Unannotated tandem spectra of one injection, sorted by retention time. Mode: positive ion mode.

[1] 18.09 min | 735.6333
strong (>30%): 183.9985 463.3046 464.3854 574.5486 718.6309
medium (5-30%): 185.0317 437.3608 438.4690 439.3826 440.4286 462.3183 573.3533 700.5086 718.0400
weak (<5%): 263.2100 461.4296 466.3854 520.3624

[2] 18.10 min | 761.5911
strong (>30%): 183.9735 744.4760
medium (5-30%): 185.0854 463.2152 464.3850 600.5857 726.5421
weak (<5%): 245.1307 338.3477 440.3851 462.4269 465.3170 466.4195 533.3445 599.5248 646.5756 676.8342 743.4252

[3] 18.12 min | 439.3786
strong (>30%): 108.9610 126.9657 239.0299
medium (5-30%): 110.9404 122.9824 124.9784 137.0160 151.0603 165.1050 221.1194 238.1465
weak (<5%): 135.1077 138.9527 219.2133 220.1601 237.1198 257.2275 295.2301

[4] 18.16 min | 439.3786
strong (>30%): 108.9387 126.9299 238.9380
medium (5-30%): 122.9959 124.9952 137.0034 151.0007 165.0828 221.0876
weak (<5%): 111.0579 127.9985 135.1345 139.0923 201.0650 220.1771 237.1214 257.3001 313.0274

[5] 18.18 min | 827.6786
strong (>30%): 547.5665 571.4471 809.6172
medium (5-30%): 308.0909 392.4546 437.0466 503.5455 518.9920 520.0877 530.5840 543.5455 573.6889 599.4445 646.5455 686.4546 759.0474 767.6907 783.5019

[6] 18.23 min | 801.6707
strong (>30%): 184.0585 657.4802
medium (5-30%): 185.1370 223.0059 455.4003 461.4104 473.5032 489.0369 503.1818 521.4039 533.4283 545.1434 571.4102 619.2640 632.4734 660.5397 743.6752 759.5035

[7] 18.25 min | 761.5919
strong (>30%): 183.9647 744.5367
medium (5-30%): 184.9757 439.2688 461.3103 463.4491 464.5088 466.2518 599.3738 600.4532 726.7491
weak (<5%): 261.1247 288.1752 313.0733 393.1864 601.0995 743.8149 745.1530

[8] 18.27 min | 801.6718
strong (>30%): 184.0738 660.6348
medium (5-30%): 185.1786 319.0814 463.3886 473.5611 489.5878 533.3926 545.5130 572.5044 574.6875 575.4659 632.6232 657.5699 759.5709 783.5488
weak (<5%): 587.5967 742.7677

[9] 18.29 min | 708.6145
strong (>30%): 411.3351 437.2771 463.3321 547.3582
medium (5-30%): 263.2322 435.3646 439.1858 465.4045 663.3012 691.1292 691.7184
weak (<5%): 285.1830 409.3457 575.3327 673.5610

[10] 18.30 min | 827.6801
strong (>30%): 571.4276 599.5806 781.5618 809.5911
medium (5-30%): 251.0417 258.9612 315.2612 463.3430 498.5014 543.4943 545.4169 547.5916 570.6856 613.4168 658.3077 683.4595 757.5875 768.4172

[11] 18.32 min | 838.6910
strong (>30%): 464.4012 653.4446 676.4515 778.4731 820.5447 821.6741
medium (5-30%): 283.3209 463.3409 489.3989 491.3740 492.3284 515.2687 516.4872 540.3308 581.4022 675.5321 677.5711 819.6686

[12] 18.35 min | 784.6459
strong (>30%): 439.3246 767.5154
medium (5-30%): 293.1817 311.1826 463.3311 511.3141 623.4280
weak (<5%): 201.0388 227.1067 269.1693 283.1496 287.1222 313.1958 367.2035 465.3578 487.3091 549.4569 749.4987

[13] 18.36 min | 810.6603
strong (>30%): 465.2799 793.3940
medium (5-30%): 183.9283 293.1230 311.1797 463.4075 489.3138 511.5435 630.6180 648.6210 649.5801 751.4067
weak (<5%): 227.0390 251.2644 384.2338 526.6129 624.4510 792.5728

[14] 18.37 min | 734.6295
strong (>30%): 437.3188 463.2893 573.4197 717.4753
medium (5-30%): 184.0720 439.4276 461.4318 465.2645 699.3689
weak (<5%): 243.0567 261.2050 263.1767 391.2789 499.5222 555.7841

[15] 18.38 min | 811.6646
strong (>30%): 465.2538 631.6136 649.5411
medium (5-30%): 266.1342 403.4385 466.3878 512.3514 539.5277 555.5169 619.5402 630.6594 633.7166 648.3994 650.5096 751.6277 752.4365 794.4633
weak (<5%): 489.4099

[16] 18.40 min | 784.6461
strong (>30%): 439.3133 767.5115
medium (5-30%): 293.2003 311.1832 463.3265 511.2908 623.4493
weak (<5%): 201.0609 211.1281 223.0607 227.1090 269.1342 283.1988 287.1500 313.2427 465.3081 487.3293 749.4723

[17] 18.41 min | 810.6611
strong (>30%): 465.3065
medium (5-30%): 184.1279 293.1200 311.3310 511.1363 630.5462 649.4126 751.4172 793.5481
weak (<5%): 227.0081 269.2907 310.8247 463.5486 513.2506 575.4044 617.5981 648.4316 775.3373

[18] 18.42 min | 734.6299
strong (>30%): 463.4016 573.5264 717.4448
medium (5-30%): 184.0811 243.2213 261.1889 437.3316 439.3912 461.2105 699.4709
weak (<5%): 201.0518 313.2203 379.4089 435.3724 465.3654 499.5172 572.7925 619.2784

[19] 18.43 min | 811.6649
strong (>30%): 465.5425 466.3838 631.7166 794.7792
medium (5-30%): 184.1367 264.0483 265.0475 457.2787 527.4659 554.2286 619.5550 622.3126 630.5492 632.5018 633.8102 649.3380 650.2814 650.9540

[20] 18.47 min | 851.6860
strong (>30%): 367.1941 439.4181 551.5783 571.3782 577.5218 595.5339 597.7833 623.5830 783.3745 805.6188 833.6841
medium (5-30%): 484.4918 511.2195 523.6442 552.5481 597.1823 671.6759 823.4536

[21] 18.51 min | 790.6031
strong (>30%): 351.1485 461.3190 533.3073 534.3146 645.3923 646.3918
medium (5-30%): 183.9558 352.2990 439.3554 440.3644 462.3077 485.3000 486.4020 509.3211 510.3332 511.3340 623.5038 624.5438

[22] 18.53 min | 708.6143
strong (>30%): 411.2790 437.2846 463.3334 547.4061
medium (5-30%): 435.3531 439.3323 465.3915 663.3635 691.5529
weak (<5%): 201.1833 245.2167 263.2440 409.4333 410.7210 575.5787 673.6071

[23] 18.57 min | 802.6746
strong (>30%): 184.0741 658.3369 759.4783
medium (5-30%): 184.8990 297.1720 316.2233 318.2662 341.3644 520.4852 534.3395 540.6859 546.4026 551.3591 573.4649 574.6068 661.7740 742.6798 784.7791

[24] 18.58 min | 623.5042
strong (>30%): 313.1956 337.2006
medium (5-30%): 155.1108 157.0802 159.0885 169.0849 171.1111 173.1276 181.0086 182.9951 185.1610 199.0495 201.0347 209.0261 211.1512 239.0798 293.2437 367.2380

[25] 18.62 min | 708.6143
strong (>30%): 411.2647 437.2795 463.3151 547.4034
medium (5-30%): 435.2816 439.3554 465.3668 663.3495 691.5103
weak (<5%): 201.1174 245.2821 263.1993 285.2150 409.3369 575.5209 607.4143 673.4589

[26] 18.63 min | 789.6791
strong (>30%): 351.1784 461.2904 533.3517 645.4296
medium (5-30%): 183.9915 439.3478 485.4247 509.3219 511.3192 623.4101 627.3907 771.4865
weak (<5%): 185.0168 441.3723 465.3716 466.3746 467.4598 772.6631

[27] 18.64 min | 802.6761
strong (>30%): 184.0086 520.4800 574.5317 658.5682 759.6693
medium (5-30%): 184.9959 309.2703 440.6817 503.4160 519.5388 536.0370 546.4510 627.5916 749.0442 754.6259 756.4105 779.8601 785.7128

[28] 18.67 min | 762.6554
strong (>30%): 440.3150 601.4566 744.5185 745.4946
medium (5-30%): 183.9897 269.1593 270.1735 287.1280 288.1839 439.3531 441.2979 463.3251 464.3552 465.3532 488.3340 489.3369 600.4883 727.6511

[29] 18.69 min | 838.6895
strong (>30%): 492.4458 820.6168 821.7096
medium (5-30%): 287.2125 311.3495 463.3782 464.3324 491.3973 515.3808 516.3442 581.2200 652.5653 653.5447 676.2778 677.5750 778.5282 779.4124 802.6910

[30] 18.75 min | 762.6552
strong (>30%): 440.3670 601.4531 745.5122
medium (5-30%): 183.9832 269.1465 270.1545 287.2115 288.1482 439.3010 441.3008 463.3511 464.3267 465.3425 488.2953 489.3287 600.4799 727.4716 744.5410

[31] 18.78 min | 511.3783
strong (>30%): 128.9415 201.0504 293.1692
medium (5-30%): 130.9492 141.0550 142.9475 144.9579 157.0579 159.1257 169.0135 170.9853 173.1195 183.0154 185.0733 197.0226 199.0595 211.0683 367.1888

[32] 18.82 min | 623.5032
strong (>30%): 313.1929
medium (5-30%): 156.9856 158.9848 169.0731 171.0248 173.1420 181.0422 183.0333 185.1110 197.1167 199.0734 201.0464 211.0613 213.0571 225.0642 239.0958 293.2528 367.2012

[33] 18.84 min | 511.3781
strong (>30%): 201.0304 293.1381
medium (5-30%): 128.9586 130.9993 140.9141 142.9688 144.9704 154.9549 157.0656 168.9615 170.9950 173.0385 183.0217 185.0364 197.1407 199.0776 211.0803 367.2317

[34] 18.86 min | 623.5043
strong (>30%): 313.2067
medium (5-30%): 157.0277 158.9758 165.0167 169.1220 171.0215 173.0375 183.1218 185.0205 197.0797 199.0575 209.2266 211.1711 213.0688 239.2152 293.1226 311.1725 367.2072

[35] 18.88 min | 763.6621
strong (>30%): 466.3359 602.5544 746.5071
medium (5-30%): 183.9631 185.0275 287.1944 288.1954 439.4528 440.4139 441.3512 442.4201 463.3061 464.3446 465.3031 489.4468 490.5047 601.5137 728.5418

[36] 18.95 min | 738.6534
strong (>30%): 440.3706 441.3616 464.3737 465.3105 576.4719 577.4211
medium (5-30%): 264.1133 439.3720 463.4010 466.3526 467.4297 575.5605 721.4626
weak (<5%): 201.1028 263.1552 438.3571 703.5317 720.4106

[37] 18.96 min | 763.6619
strong (>30%): 464.3690 602.4711 746.4865
medium (5-30%): 184.0010 287.3284 288.0825 439.3869 440.3328 441.3145 442.2329 463.2496 465.3143 466.3877 489.2787 601.4365 728.6037
weak (<5%): 270.2130 490.3070

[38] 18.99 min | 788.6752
strong (>30%): 184.0017 465.3377 466.3379 626.4437 770.4425 771.5086
medium (5-30%): 269.1283 287.1622 288.1555 439.3522 440.3078 441.3212 467.4401 487.2988 488.3379 514.4313 625.5233 627.5522

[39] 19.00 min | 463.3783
strong (>30%): 126.9651 245.1349 263.1356 319.1998
medium (5-30%): 108.9510 120.9764 122.9539 133.0164 134.9781 147.0184 149.0357 161.0298 163.0040 175.0667 177.0490 189.0365 201.0789 389.2558

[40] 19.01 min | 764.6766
strong (>30%): 465.2509 466.3363 509.4301 602.5105 603.5148 621.4207 747.5211
medium (5-30%): 183.9558 283.2571 440.4752 441.2509 442.3521 461.2286 463.3804 464.3141 467.4593 729.7836 746.4796

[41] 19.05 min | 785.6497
strong (>30%): 439.2779 440.2849 768.4960
medium (5-30%): 293.1849 294.1758 311.1550 312.1470 511.3606 512.3578 623.4263 624.4146
weak (<5%): 201.1393 211.1050 227.1284 269.0824 313.1730 314.3395 750.6290

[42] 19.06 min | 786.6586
strong (>30%): 440.3388 465.3371 625.4263 769.4560
medium (5-30%): 183.9929 269.2352 287.1458 295.1921 312.1571 313.1764 439.3294 441.3320 463.3010 487.2752 512.3486 513.4544 751.5190
weak (<5%): 624.5114

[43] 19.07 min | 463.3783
strong (>30%): 126.9322 245.1598 263.1465 319.1929
medium (5-30%): 108.9783 120.9548 132.9719 135.0157 147.0066 149.0386 161.0249 163.0262 175.0608 177.0595 189.0749 201.0267 301.1740 389.3070

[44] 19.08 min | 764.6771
strong (>30%): 464.3200 466.3490 602.4942 746.4847
medium (5-30%): 184.0123 289.1388 440.3105 441.3274 442.3185 463.3200 465.3511 467.3225 489.3686 490.2987 601.5106 603.4882 728.5652 747.5132

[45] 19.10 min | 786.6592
strong (>30%): 439.3686 465.3283 625.5249 769.4854
medium (5-30%): 183.9767 201.1143 269.1177 287.1409 313.3143 339.2030 440.3345 441.3117 463.3567 487.3153 513.3163 751.4911
weak (<5%): 203.0693 295.0861

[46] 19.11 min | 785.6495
strong (>30%): 439.3513 440.3732 512.4753 768.4944
medium (5-30%): 293.2357 294.2881 311.2291 312.2715 313.3720 511.3135 624.4623
weak (<5%): 201.0730 213.0718 227.0120 240.1228 269.2561 349.3710 368.1966

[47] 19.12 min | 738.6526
strong (>30%): 440.3372 441.3297 464.3241 465.3279 576.4986 577.4313
medium (5-30%): 439.3485 463.3669 575.5057 721.4866
weak (<5%): 245.1769 263.1891 264.1672 437.3411 438.2719 466.4283 467.3069 703.5786

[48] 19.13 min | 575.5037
strong (>30%): 245.1569 263.1054 313.2145 319.2091
medium (5-30%): 134.9872 136.9630 147.0086 149.0263 161.0339 163.0333 175.0467 177.1755 189.0234 221.1189 239.0612 265.1590 301.1833 501.4271

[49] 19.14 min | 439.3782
strong (>30%): 108.9494 122.9683 126.9817 239.0611
medium (5-30%): 111.0169 124.9731 136.9984 150.9795 165.0240 221.0779
weak (<5%): 121.0605 138.9238 145.0352 185.1906 238.1583 257.2347

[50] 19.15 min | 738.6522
strong (>30%): 440.3285 441.3237 464.3532 465.3405 576.5062 577.4282
medium (5-30%): 264.1694 439.3316 463.2960 466.3803 467.4500 575.4978 721.3915
weak (<5%): 245.2517 263.1234 265.1713 438.2366 703.6401

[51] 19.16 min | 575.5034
strong (>30%): 263.1366 313.1915 319.1967
medium (5-30%): 134.9633 144.9858 147.0154 149.0182 161.0433 163.0194 175.0289 177.0488 189.0603 237.1471 239.0414 245.1664 265.1835 301.2100 501.4371

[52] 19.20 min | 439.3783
strong (>30%): 108.9639 126.9615 239.0135
medium (5-30%): 110.9829 123.0022 125.0028 137.0345 151.1196 165.0182 221.0888
weak (<5%): 139.0230 179.0423 185.1932 201.1505 238.2138 257.2883 295.1947 313.2421

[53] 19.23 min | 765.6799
strong (>30%): 461.2836 509.2846 621.4293
medium (5-30%): 313.1882 327.1589 439.2917 465.3904 466.3418 599.4362 602.3627 603.4142 604.5020 747.5743 748.5789
weak (<5%): 201.0787 464.3633 467.3479 487.2986

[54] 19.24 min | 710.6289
strong (>30%): 437.2986 439.2866 549.3839
medium (5-30%): 411.2476 465.3375 693.3951
weak (<5%): 520.5902

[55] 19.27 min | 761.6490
strong (>30%): 287.1494 439.3497 440.3683 600.4302 744.3808
medium (5-30%): 203.1175 269.1583 270.1748 288.1406 313.2523 487.2796 488.3164 599.4350
weak (<5%): 200.9749 259.1793 260.1773 314.2325 726.5371

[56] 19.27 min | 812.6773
strong (>30%): 467.3812 795.5648
medium (5-30%): 184.0476 293.2888 295.1999 311.2133 313.0134 487.4723 491.2933 511.3644 513.5118 651.5202 777.5374 795.0124
weak (<5%): 287.2583 465.4348 603.5497 650.9188

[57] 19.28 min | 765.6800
strong (>30%): 461.3026 509.3410 621.4267
medium (5-30%): 313.3048 327.1942 439.2981 465.3393 466.4026 599.4014 603.4973 604.6346 748.6287
weak (<5%): 201.0684 464.3359 467.3506 487.2296 602.4732 747.5696

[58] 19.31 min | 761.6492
strong (>30%): 287.1302 439.3724 440.3274 600.4143 744.3489
medium (5-30%): 269.1321 270.1511 288.1362 487.3323 488.3216 599.4305
weak (<5%): 201.0724 203.0670 204.0954 260.1251 313.2624 314.1806 726.6202

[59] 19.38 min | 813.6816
strong (>30%): 467.3720 468.3724 652.4672 796.5345
medium (5-30%): 293.1492 294.1736 311.1542 312.1881 465.3676 466.3183 491.3123 492.3504 511.3062 512.3046 651.4625 778.5102 795.5375
weak (<5%): 227.0813

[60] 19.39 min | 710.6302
strong (>30%): 437.2581 439.2971 549.3956
medium (5-30%): 411.3332 465.3612 693.4323
weak (<5%): 609.4766

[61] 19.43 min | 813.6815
strong (>30%): 467.4163 468.3392 652.4296 796.5853
medium (5-30%): 293.1866 294.2334 311.0872 312.1986 465.2231 466.4180 492.1862 511.3925 512.3891 778.5718
weak (<5%): 184.1434 201.0821 540.4805 651.4669

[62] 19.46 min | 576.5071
strong (>30%): 245.1524 263.1595 264.1772 313.2261 319.1773 320.1954
medium (5-30%): 135.0867 149.0396 161.0325 162.9818 175.0598 177.0319 189.1638 239.0577 240.0704 246.1781 314.2406 502.4989

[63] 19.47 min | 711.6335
strong (>30%): 437.3105 438.3233 440.3123 550.4304
medium (5-30%): 412.3785 439.3953 465.3786 466.4734 549.4651 694.3545
weak (<5%): 411.3806

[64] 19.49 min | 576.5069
strong (>30%): 239.0740 263.1397 264.1577 319.1803 320.1941
medium (5-30%): 134.9977 146.9868 149.0047 161.0492 162.9879 175.0620 177.0340 189.0432 245.1360 313.1909 314.2354 501.4561 502.3822

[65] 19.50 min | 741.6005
strong (>30%): 461.2768 485.3192 597.4286
medium (5-30%): 439.3582 463.3376 575.4298
weak (<5%): 303.0972 440.3288 441.2935 442.4016 459.2977 465.3604 466.3231 467.2823 484.7520 487.3239 578.5121 579.4266

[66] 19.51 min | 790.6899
strong (>30%): 184.0867 185.0397 468.3245 629.4781 773.5093
medium (5-30%): 186.0836 352.1754 465.4314 466.4351 467.3387 469.5299 491.4723 533.3459 534.4426 605.8267 627.3469 646.4016 772.4978

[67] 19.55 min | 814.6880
strong (>30%): 467.3457 468.3824 796.5239 797.5493
medium (5-30%): 184.1205 293.1643 294.1659 311.1487 312.2051 465.4237 466.3464 469.4053 511.3675 512.3349 513.3697 517.4983 652.4587 653.4524

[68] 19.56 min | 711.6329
strong (>30%): 437.3036 438.3219 440.3257 550.4258
medium (5-30%): 411.2949 412.3952 439.3076 465.3946 466.3617 549.4113 694.3832

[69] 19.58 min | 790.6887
strong (>30%): 183.9534 468.3766 605.5745 629.4215 773.4648
medium (5-30%): 185.1170 186.0312 287.1876 288.2878 289.3448 465.3231 467.3803 469.3952 489.3513 493.4894 534.3767 628.4048 755.6119

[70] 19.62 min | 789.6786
strong (>30%): 183.9525 467.3617 468.3564 628.4972 772.4855
medium (5-30%): 184.9805 269.1473 287.1983 288.1721 465.4446 466.3710 487.3264 488.3413 489.2715 490.3518 627.4460 754.4666
weak (<5%): 270.1629

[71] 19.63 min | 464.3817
strong (>30%): 120.9718 126.9575 149.0164 163.0279 175.0499 201.0497 245.1512 263.1291 264.1507 319.1955 320.2135
medium (5-30%): 108.9735 132.9748 134.9915 161.0629 170.9846 189.0554 246.1928

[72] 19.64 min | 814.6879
strong (>30%): 467.3309 468.3563 469.3485 653.4578 797.4986
medium (5-30%): 183.9786 293.1171 294.1601 311.1649 312.2775 313.1588 465.3145 493.3835 512.2784 513.2961 652.5225 779.5504 796.6206

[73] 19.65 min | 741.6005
strong (>30%): 461.2646 485.3195 597.3869
medium (5-30%): 439.3584 463.3116 575.4507 579.4393
weak (<5%): 440.3985 441.3318 442.3251 459.3798 465.3378 466.3159 467.3228 487.3394 577.4661 578.5105 723.3912

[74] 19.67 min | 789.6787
strong (>30%): 183.9603 467.3842 468.3327 628.4260 772.4692
medium (5-30%): 269.1633 270.1503 287.1831 288.1699 465.3595 466.3326 487.2543 488.2469 490.3025 627.3712 754.4849
weak (<5%): 185.0631 489.1942

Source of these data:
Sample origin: Mus musculus
Instrument: LTQ-FT Thermo Scientific
This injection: method: phospholipid positive mode LC-MS, FT-ICR; genotype: wild type; material: hepatocyte lipid droplets; treatment: fed normal chow diet
Study: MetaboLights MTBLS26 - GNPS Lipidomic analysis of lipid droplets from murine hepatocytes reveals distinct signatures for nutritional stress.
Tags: murine
